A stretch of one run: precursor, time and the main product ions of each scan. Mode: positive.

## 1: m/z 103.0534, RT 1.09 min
77.0374 100
103.0531 37
95.0487 16
78.0406 12
75.0219 6
76.0299 5
81.0299 4

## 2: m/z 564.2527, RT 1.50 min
229.1179 100
102.0530 92
203.1039 63
231.0974 62
171.0745 56
264.0995 50
272.1264 44
183.1128 29
247.1064 28
213.0890 27
217.0834 26
301.1235 25
129.1026 24
199.0705 24
411.1484 23
210.0932 22
84.0427 22
185.0957 22
118.0844 21
247.1270 21
562.2247 21
507.5637 21

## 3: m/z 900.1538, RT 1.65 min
279.1347 100
116.0697 25
136.0754 22
280.1381 17
262.1092 4

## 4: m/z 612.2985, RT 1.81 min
454.2281 100
357.1767 35
187.1079 19
455.2375 15
612.2944 14
426.1964 14
156.0802 13
511.2564 12
86.0941 11
408.1893 10
456.2286 9
339.1731 9
211.1076 9
142.0520 8
228.1366 8
258.1125 8
244.1349 7
297.1049 7
129.1040 7
173.1281 7
256.1320 7
155.0834 6

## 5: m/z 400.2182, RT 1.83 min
84.0795 100
187.1071 55
148.0602 44
127.0863 44
136.0771 42
197.1302 28
155.0808 26
130.0493 25
183.1485 23
86.0949 22
240.1293 21
373.1710 21
129.1032 20
356.1451 18
110.0715 16
171.0744 15
120.0822 13
235.0882 13
181.1299 13
226.1148 13
220.1405 13
157.1037 12

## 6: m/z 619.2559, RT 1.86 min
540.0049 100
477.9900 37
558.0173 35
393.9684 23
455.9881 22
475.9949 21
413.9779 17
415.9715 12
331.9526 9
457.9829 8
541.0123 7
351.9625 6
349.9644 6
287.9484 6
269.9363 6
290.9280 6
353.9579 5
333.9492 5
289.9477 5
245.0754 5
248.9808 5
291.9378 5

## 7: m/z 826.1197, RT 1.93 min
622.0285 100
188.0702 35
205.0962 15
623.0332 14
189.0730 5
146.0594 5

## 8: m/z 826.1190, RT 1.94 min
622.0289 100
188.0696 28
623.0359 12
205.0967 12
189.0729 6
146.0590 5

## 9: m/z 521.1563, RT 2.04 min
146.0256 100
217.0642 56
245.0600 26
259.0907 24
241.0829 20
84.0431 16
230.1379 13
86.0960 11
188.0696 11
148.0243 10
173.0903 9
380.1962 9
102.0539 8
100.0189 8
130.0481 8
246.0671 8
130.0667 7
105.0009 7
147.0329 7
213.0910 6
173.1283 6
291.1705 6

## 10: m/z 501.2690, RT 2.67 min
215.1378 100
136.0749 41
292.1284 33
169.1329 31
155.0801 30
181.0975 29
272.1589 27
127.0859 26
86.0958 25
197.1278 21
310.2137 14
421.1713 14
216.1423 9
258.1102 9
137.0792 8
170.1362 7
353.2071 7
275.1010 7
280.1668 6
226.1542 6
264.1355 6
120.0793 5

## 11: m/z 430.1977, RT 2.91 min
380.6624 100
381.1622 49
430.1989 43
310.1580 33
316.1439 20
330.1396 15
310.6632 13
84.0433 13
287.1581 9
86.0944 8
365.6743 7
407.1974 7
371.6576 7
261.1278 6
215.1393 6
381.6749 6
270.1301 6
407.6934 6
363.1654 5
317.1396 5
382.1643 5
309.1804 5

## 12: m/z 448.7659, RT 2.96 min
342.1830 100
116.0695 81
171.1488 73
120.0801 57
427.2700 50
245.1273 49
227.1024 37
84.0427 35
217.1337 34
343.1864 33
199.1444 32
358.2086 28
246.1294 22
86.0949 18
172.1498 17
121.0820 17
375.2426 17
126.0539 15
167.1196 14
218.1368 14
428.2754 13
242.1513 12

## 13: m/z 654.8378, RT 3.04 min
474.7408 100
307.1661 85
613.3245 72
629.3160 66
627.8148 62
297.1815 61
325.1718 58
182.1100 56
198.1244 56
234.1341 55
279.1690 53
249.1606 50
186.0946 48
187.1053 47
367.1536 47
456.2404 47
465.7382 47
315.1997 46
367.6880 46
637.2835 45
86.0939 45
426.2831 45

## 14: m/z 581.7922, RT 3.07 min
532.2629 100
581.7996 80
532.7626 74
396.2208 50
86.0963 48
229.1510 42
459.2359 32
523.7531 30
433.1925 28
468.7420 27
419.2151 26
171.1489 26
482.7276 25
110.0694 21
326.1667 21
410.2019 21
483.2278 20
169.1323 19
197.1328 19
574.2938 19
87.0993 19
523.2552 19

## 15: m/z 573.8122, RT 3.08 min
474.7436 100
475.2459 49
171.1479 41
426.2171 24
199.1440 22
475.7469 18
425.2139 11
426.7188 11
376.6848 5
126.0547 5
427.2195 5
172.1500 4
476.2480 4
195.1123 3
425.7120 3
245.1181 3

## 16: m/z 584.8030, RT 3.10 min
581.7948 100
582.2928 70
433.1912 44
171.1504 44
532.7573 37
584.7982 37
582.7987 30
532.2579 29
510.2563 27
396.2158 27
467.7332 26
433.7004 24
483.7255 23
86.0965 22
419.2146 19
509.2625 18
483.2300 17
341.1909 16
533.2586 16
535.2720 16
416.7198 15
446.2421 15

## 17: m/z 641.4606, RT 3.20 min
213.1589 100
312.2288 69
185.1625 54
231.1713 30
120.0836 27
313.2322 24
199.1432 23
129.1017 22
622.0272 19
209.1048 18
214.1637 17
383.3033 16
330.2400 16
353.1831 15
432.7085 15
86.0966 15
304.1580 14
352.8685 14
527.2125 14
411.2957 13
412.2965 13
84.0791 13

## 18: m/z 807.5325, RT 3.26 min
229.1546 100
270.1834 33
439.2874 29
369.2496 28
211.1463 26
199.1428 26
129.1018 24
341.2548 17
579.3947 14
171.1511 14
310.2061 12
342.2396 12
268.1639 10
440.2964 10
110.0726 10
242.1142 10
367.2404 10
410.2871 9
230.1651 9
466.2955 9
195.0762 8
531.8569 8

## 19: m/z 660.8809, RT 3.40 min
344.1824 100
345.1835 43
296.1958 41
227.1023 33
199.1086 21
583.3227 20
86.0950 17
197.1303 14
169.1332 14
584.3212 13
228.1056 12
395.2726 12
454.2292 12
209.0953 12
472.2542 10
355.0465 10
342.1693 9
346.1804 9
556.3369 9
247.1386 8
343.1872 8
278.1302 8

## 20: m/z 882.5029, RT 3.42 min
344.1805 100
227.1031 42
583.3128 33
838.4930 25
136.0764 25
472.2367 23
820.4838 22
444.2595 21
839.5120 21
493.2768 19
89.0839 18
344.2442 17
343.1994 17
200.1166 16
569.2814 16
840.4319 15
268.1346 15
606.3659 15
692.8050 15
362.6751 14
246.1232 14
610.4029 14

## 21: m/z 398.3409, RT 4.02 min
398.3424 100
314.8886 11
367.1685 10
136.9800 10
285.9178 10
314.9923 10
381.9865 9
207.0716 9
134.9690 9
115.9554 9
240.0330 9
281.1026 8
198.0217 8
288.8657 8
384.1540 8
220.9125 7
313.9638 7
112.9893 7
246.8936 7
196.9439 7
283.8881 7
316.9784 7

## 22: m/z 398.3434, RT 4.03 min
398.3414 100
115.9590 16
212.9588 7
225.1747 7
378.9769 7
198.9947 6
303.9208 6
220.9660 5
203.0877 5
250.9330 5
109.0620 5
198.0667 5
270.9832 5
91.0560 5
151.9787 5
222.9458 5
81.0686 5
392.0881 5
231.9458 4
242.9809 4
373.9525 4
206.9303 4

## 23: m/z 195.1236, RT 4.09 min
135.0445 100
107.0485 69
108.0544 18
164.9708 8
100.9529 8
109.0058 8
94.9010 7
77.0352 7
169.0764 6
169.1291 6
154.9595 6
172.9370 6
124.1105 6
186.0626 4

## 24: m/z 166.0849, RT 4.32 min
84.9594 100
120.0807 54
103.0558 11
131.0502 9
125.0821 9
110.0587 8
150.0651 7
164.0879 7
152.0695 7
86.9595 6
154.9141 5

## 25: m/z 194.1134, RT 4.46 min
135.0427 100
107.0490 73
194.1158 20
170.9569 11
126.0165 10
84.9593 9
114.0923 8
136.0476 8
121.0710 8
118.9166 7
184.0116 7
136.9310 7
154.9393 6
95.0487 6
167.0553 5
97.9884 5
112.1140 5
121.0346 5
152.0018 5

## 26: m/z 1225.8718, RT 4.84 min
373.2738 100
355.2633 45
374.2770 26
817.5826 20
356.2663 11
818.5859 11
391.2846 9
799.5722 8
800.5749 5
375.2795 4
819.5893 3

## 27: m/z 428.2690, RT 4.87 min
355.2634 100
356.2662 29
357.2696 6
245.1519 6
337.2541 6
373.2715 5
411.2196 5
159.1164 5
213.1620 4
247.1678 3

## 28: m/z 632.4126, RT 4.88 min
355.2626 100
356.2661 26
465.2514 26
373.2730 22
447.2422 11
431.2775 11
483.2591 8
374.2773 7
466.2548 7
448.2478 6
337.2535 5
357.2668 4

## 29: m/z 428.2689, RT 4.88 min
355.2629 100
356.2662 27
245.1534 7
373.2736 6
411.2220 4
337.2522 4
145.1029 3
357.2689 3
319.2417 3

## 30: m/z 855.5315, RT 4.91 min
855.5312 100
465.2531 61
447.2510 33
483.2635 31
431.2749 29
453.2558 11
651.3831 11
435.2524 9
448.2531 8
484.2802 7
466.2558 7
454.2619 6
355.2684 6
804.4213 6
450.9945 5
467.2589 5
652.3798 5
164.9190 5
353.7846 5
487.1989 5
627.2236 5
224.1370 4

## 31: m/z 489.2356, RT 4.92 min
465.2514 100
447.2418 94
453.2562 71
431.2797 67
80.9473 60
466.2623 29
432.2770 27
393.2117 24
429.2299 24
411.2298 22
227.1849 20
448.2439 20
434.2429 19
454.2677 18
433.2419 18
355.2646 17
356.2605 17
173.1345 16
285.1201 16
82.9465 16
143.0152 14
364.0505 14

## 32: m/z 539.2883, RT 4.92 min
465.2516 100
447.2440 42
456.2522 33
493.2498 23
355.2630 20
448.2473 17
372.6906 15
512.2803 13
244.0392 13
420.7326 13
483.2629 13
466.2533 12
115.0890 12
506.2069 12
288.9409 11
459.7238 11
262.1143 11
172.0345 11
340.0575 11
223.1010 9
301.1948 9
377.1935 9

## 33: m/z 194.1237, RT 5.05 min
135.0432 100
107.0475 92
151.0855 12
105.0701 9
146.0586 7
164.9810 6
167.0562 6
106.0698 5
185.0492 5
120.9798 5
115.9971 5
79.0520 5
125.0698 5

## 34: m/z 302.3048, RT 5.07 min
302.3076 100
106.0852 33
284.2997 22
88.0744 18
248.9121 15
229.0069 12
203.9574 11
84.9571 11
216.9694 10
161.0527 10
130.9985 10
123.0798 9
101.0206 9
216.9043 9
153.9487 8
201.0409 8
218.9534 7
274.0934 7
241.1035 7
174.9231 6
164.9225 6
234.9295 6

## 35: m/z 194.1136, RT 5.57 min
107.0490 100
135.0437 90
194.1164 13
185.0000 12
137.0210 10
95.0477 7
184.0255 6
136.0818 5

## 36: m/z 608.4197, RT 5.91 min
357.2800 100
358.2824 24
449.2579 24
431.2481 19
467.2668 13
450.2601 12
195.1380 5
432.2505 4
403.2663 4
261.1808 4
468.2828 3
221.1536 3
339.2673 3
412.7718 3
394.2604 3
275.1992 3
359.2856 3

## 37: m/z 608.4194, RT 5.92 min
357.2786 100
358.2819 26
449.2560 26
467.2700 21
431.2458 17
339.2669 8
450.2632 6
215.1787 6
359.2838 5
413.2367 4
394.2637 4
221.1525 3
275.1992 3

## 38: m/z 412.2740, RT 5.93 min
357.2787 100
358.2816 16
175.1467 10
275.1977 10
147.1146 8
195.1350 7
215.1780 7
247.1688 6
261.1844 6
201.1615 6
339.2677 5
396.2293 5
161.1302 5
133.0995 5
321.2538 5
193.1197 5
203.1775 4
395.2262 4
135.1129 4
202.1698 4
149.1346 4
162.1335 4

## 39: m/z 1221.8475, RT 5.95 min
829.5589 100
830.5591 44
437.2643 36
824.5432 26
831.5557 14
438.2687 10
825.5483 8
826.5327 7
823.5382 7
827.5328 6
828.5411 4
439.2623 3

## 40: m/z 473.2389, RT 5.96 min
415.2818 100
413.2379 87
80.9477 60
431.2537 56
449.2609 41
437.2614 39
473.2411 28
467.2723 26
416.2804 21
82.9446 20
240.0659 18
417.1214 14
268.1157 14
422.2379 14
177.2000 13
347.1523 13
84.9625 12
404.9912 11
471.2109 10
413.1892 10
397.2435 10
361.1661 9

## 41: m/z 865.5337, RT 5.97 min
473.2399 100
475.2334 23
474.2527 19
437.2651 11
489.7796 9
84.0782 8
415.2839 8
438.2597 7
455.2755 7
415.0111 7
449.2654 7
586.9655 6
478.2274 6
115.0878 6
433.3015 6
626.9200 6
473.1644 5
690.1732 5
476.8456 5
779.2646 5
90.9752 5
121.1011 5

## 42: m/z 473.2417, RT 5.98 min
80.9468 100
415.2796 54
431.2467 44
437.2659 28
449.2614 27
450.2621 20
396.2219 15
433.2905 14
438.2652 14
467.2735 13
82.9489 13
199.1540 11
416.2911 11
155.1080 10
413.2426 10
439.2719 9
164.9202 9
373.2023 9
395.2195 8
325.1722 8
172.1318 7
455.2650 7

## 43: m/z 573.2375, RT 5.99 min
437.2627 100
438.2635 26
431.2483 18
128.9526 16
416.2867 14
505.2544 14
456.0111 13
449.2504 12
383.1202 11
471.2478 11
467.2603 10
434.2906 10
314.9810 9
478.1402 8
544.1977 8
331.1160 8
123.0837 8
214.1131 7
124.9992 7
240.1280 7
357.2718 7
366.3123 7

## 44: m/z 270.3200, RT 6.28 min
131.0904 100
186.2170 98
254.2474 75
102.1276 73
131.9532 65
173.1091 64
259.1104 62
111.0748 60
155.0818 59
220.8846 59
187.2195 52
252.1317 51

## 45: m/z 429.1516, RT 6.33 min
90.9750 100
311.2938 34
158.9615 20
86.0978 16
429.1547 15
145.1012 11
260.9240 11
91.0122 10
244.8409 10
227.9542 10
159.9629 9
312.2937 9
229.0496 9
169.0327 9
427.3279 9
80.9461 8
158.0057 8
107.9669 7
307.9918 7
312.2469 5

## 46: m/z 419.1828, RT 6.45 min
419.1801 100
146.9792 20
90.9773 12
254.0192 12
223.0638 10
349.2661 10
225.1822 9
286.1164 9
109.1027 8
216.9259 8
354.9814 7
416.2799 7
148.9810 7
403.2856 6
317.2056 5
363.1727 5
223.9856 4

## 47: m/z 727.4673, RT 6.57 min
563.2100 100
320.8861 93
252.8745 88
475.8838 82
82.9449 66
412.8767 60
431.8495 60
380.0920 58
658.9785 58
325.8033 55
442.3021 55
604.0680 55
175.9984 52
688.9856 52
322.8820 49
388.8788 49
431.2883 49
446.9083 49
723.6140 49
256.9544 48
264.9477 45
503.2537 45

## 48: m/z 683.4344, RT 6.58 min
683.4327 100
158.9637 12
184.8855 9
264.9185 9
239.0898 9
128.9521 8
174.9576 8
542.7467 7
226.9486 7
651.3192 7
355.2648 7
217.9915 6
329.0246 6
413.2357 6
681.4275 6
219.1730 6
299.0590 6
550.0106 6
123.0789 5
216.0936 5
362.8479 5
149.0439 5

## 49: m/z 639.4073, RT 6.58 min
639.4075 100
200.9495 26
158.9643 10
437.2639 10
386.9354 8
212.0414 7
345.2333 7
141.0493 6
174.9543 6
212.9347 6
378.9484 6
300.1070 6
336.9234 6
128.9504 6
257.1891 6
265.9258 6
282.2811 6
560.2215 5
635.9033 5
381.2870 5
427.1013 5
636.4691 5

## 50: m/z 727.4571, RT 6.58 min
727.4645 100
252.8775 15
216.9210 9
388.2535 7
201.0570 6
320.8509 6
303.1855 5
606.9641 5
666.9515 5
386.9635 5
519.2805 5
226.9523 4
271.1396 4
542.8590 4
336.9471 4
378.1981 4
404.8590 4
388.8420 4
390.2137 4
528.2045 4
358.9653 4
446.8969 4

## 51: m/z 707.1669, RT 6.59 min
707.1624 100
232.9210 22
200.9538 18
158.9620 16
572.9699 14
437.2134 12
235.7863 11
366.9455 11
362.9327 11
703.3815 10
174.9544 10
264.9254 10
355.0679 10
435.1625 10
301.0386 9
184.9308 9
296.8642 9
392.8383 9
704.5379 9
705.4883 9
297.2406 8
242.9344 8

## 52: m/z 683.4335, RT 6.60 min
683.4361 100
416.3011 10
158.9655 9
149.0216 8
184.8921 8
375.2484 7
465.2069 7
294.1666 7
216.9491 7
277.9751 6
283.2646 6
620.2770 6
127.0402 6
337.1202 6
532.4565 6
203.0716 5
284.8459 5
278.0439 5
345.2646 5
404.9117 5
345.2361 5
355.2605 5

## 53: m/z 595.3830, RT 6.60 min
595.3808 100
320.8658 13
252.8701 13
200.9535 10
593.5825 7
308.0940 6
373.0300 6
543.7927 6
311.2946 6
184.8873 5
321.1394 5
325.2262 5
477.1967 5
378.8170 5
90.9744 5
522.2850 5
303.2533 4
395.1337 4
478.2310 4
253.8838 4
547.2955 4
384.8469 4

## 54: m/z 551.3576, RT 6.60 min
551.3597 100
184.8891 10
301.9622 9
413.2323 8
118.9679 7
446.2560 7
284.0709 6
155.0676 6
287.1436 6
345.2391 5
425.2212 5
346.2365 5
387.2331 5
351.1782 5
432.1828 5
455.2656 5
548.3879 5
345.2112 4
297.2347 4
90.9709 4
289.1736 4
548.4860 4

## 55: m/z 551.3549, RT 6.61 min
551.3566 100
298.3428 7
548.4931 6
301.1842 6
171.0597 6
161.0964 5
184.8859 5
82.9431 5
141.0898 5
346.2411 5
140.0751 5
214.0098 4
501.4663 4
442.0911 4
271.1521 4
385.1537 4
369.7706 4
298.8809 4
465.2420 4
287.1557 4
207.0743 4
321.1629 4

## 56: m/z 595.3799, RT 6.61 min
595.3850 100
200.9513 12
252.8852 11
352.9304 10
320.8620 10
158.9645 8
538.2784 8
579.5415 6
140.9607 6
155.0687 6
437.2364 6
593.3834 6
356.0696 6
425.2082 6
391.2287 5
477.1891 5
184.8882 5
230.1192 5
258.9095 5
395.1255 5
559.2544 5
253.8790 4

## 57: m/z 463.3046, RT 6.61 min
463.3015 100
90.9770 18
111.0438 10
142.0607 10
437.0946 10
277.0724 8
175.0044 8
184.8909 8
186.0829 7
330.8621 6
461.3199 6
249.1936 5
253.1401 5
460.3234 5
393.0241 5
374.2594 5
227.1998 4
252.1189 4
404.0344 4

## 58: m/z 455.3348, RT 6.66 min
455.3329 100
184.8903 28
252.8775 21
283.2641 17
206.1626 14
218.9284 14
222.9401 13
254.0491 11
415.2720 11
179.1012 10
453.7908 10
453.2222 10
215.1806 9
253.8743 9
256.2583 9
313.1743 9
360.3329 9
262.8641 8
283.1068 8
291.0500 8
438.2133 7
363.3776 7

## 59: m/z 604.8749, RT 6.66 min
200.9514 100
336.9307 23
187.1361 18
343.2218 14
404.8984 13
216.9584 12
224.8797 12
556.7194 11
402.9488 10
488.2840 10
215.0817 9
335.2527 9
558.4540 9
331.1797 9
345.1778 9
361.3323 9
472.9047 9
603.1864 9
489.8118 8
360.3186 8
262.8630 7
533.2706 7

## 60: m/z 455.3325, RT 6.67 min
455.3330 100
184.8881 19
256.2617 10
400.4190 7
283.2679 7
318.1255 6
288.1399 6
85.0619 6
384.2742 6
121.0971 5
170.9608 5
252.8738 5
160.0352 5
453.2192 5
395.2095 4
344.7896 4
387.2295 3

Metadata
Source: Porphyromonas sp. oral taxon 278
Acquired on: maXis
Method: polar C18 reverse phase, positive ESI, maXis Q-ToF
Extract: methanol
Medium: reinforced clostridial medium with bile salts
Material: bacterial culture
Strain: Porphyromonas sp. W7784
Time: 72 h anaerobic incubation
Title: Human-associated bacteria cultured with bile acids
